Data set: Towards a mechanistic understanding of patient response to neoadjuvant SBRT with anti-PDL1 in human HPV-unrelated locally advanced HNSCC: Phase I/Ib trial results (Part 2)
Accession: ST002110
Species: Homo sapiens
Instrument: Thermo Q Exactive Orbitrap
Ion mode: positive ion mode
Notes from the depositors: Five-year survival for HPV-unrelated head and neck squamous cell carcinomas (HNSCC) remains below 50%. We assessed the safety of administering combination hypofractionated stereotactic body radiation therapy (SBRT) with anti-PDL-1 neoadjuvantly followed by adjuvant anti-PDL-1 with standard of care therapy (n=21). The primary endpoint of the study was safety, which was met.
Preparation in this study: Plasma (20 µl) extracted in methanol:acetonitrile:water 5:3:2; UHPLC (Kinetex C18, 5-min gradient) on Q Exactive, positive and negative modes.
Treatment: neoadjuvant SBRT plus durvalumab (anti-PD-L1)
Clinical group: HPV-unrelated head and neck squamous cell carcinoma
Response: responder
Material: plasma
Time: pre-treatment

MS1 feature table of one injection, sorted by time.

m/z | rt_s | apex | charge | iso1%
213.184 | 114 | 5.2e4 | - | -
521.342 | 114 | 4.2e4 | - | -
148.987 | 114 | 4.0e4 | - | -
733.613 | 114 | 3.8e4 | - | -
686.567 | 114 | 3.4e4 | - | -
768.553 | 114 | 3.4e4 | - | -
166.026 | 114 | 3.0e4 | - | -
145.032 | 114 | 3.0e4 | - | -
183.078 | 115 | 3.2e5 | - | -
480.212 | 115 | 2.4e5 | 1 | 33
729.590 | 115 | 1.4e5 | - | -
458.347 | 115 | 1.1e5 | - | -
272.258 | 115 | 8.4e4 | - | -
757.556 | 115 | 6.6e4 | - | -
760.639 | 115 | 4.8e4 | - | -
676.546 | 115 | 4.4e4 | - | -
510.355 | 115 | 4.2e4 | - | -
392.278 | 115 | 9.0e4 | - | -
190.086 | 115 | 7.5e4 | - | -
646.416 | 115 | 7.3e4 | - | -
200.164 | 115 | 6.0e4 | - | -
154.122 | 115 | 4.8e4 | - | -
149.060 | 115 | 4.6e4 | - | -
788.671 | 115 | 3.6e4 | - | -
87.080 | 115 | 3.4e4 | - | -
86.087 | 115 | 3.1e4 | - | -
83.080 | 115 | 3.1e4 | - | -
512.334 | 116 | 3.2e5 | 1 | 25
466.315 | 116 | 2.2e5 | - | -
255.206 | 116 | 1.8e5 | - | -
811.279 | 116 | 1.7e5 | - | -
675.543 | 116 | 1.5e5 | - | -
251.127 | 116 | 1.5e5 | - | -
121.966 | 116 | 1.1e5 | - | -
681.276 | 116 | 1.0e5 | - | -
122.096 | 116 | 1.0e5 | - | -
289.641 | 116 | 9.7e4 | - | -
209.117 | 116 | 9.4e4 | - | -
85.067 | 116 | 8.8e4 | - | -
131.962 | 116 | 8.7e4 | - | -
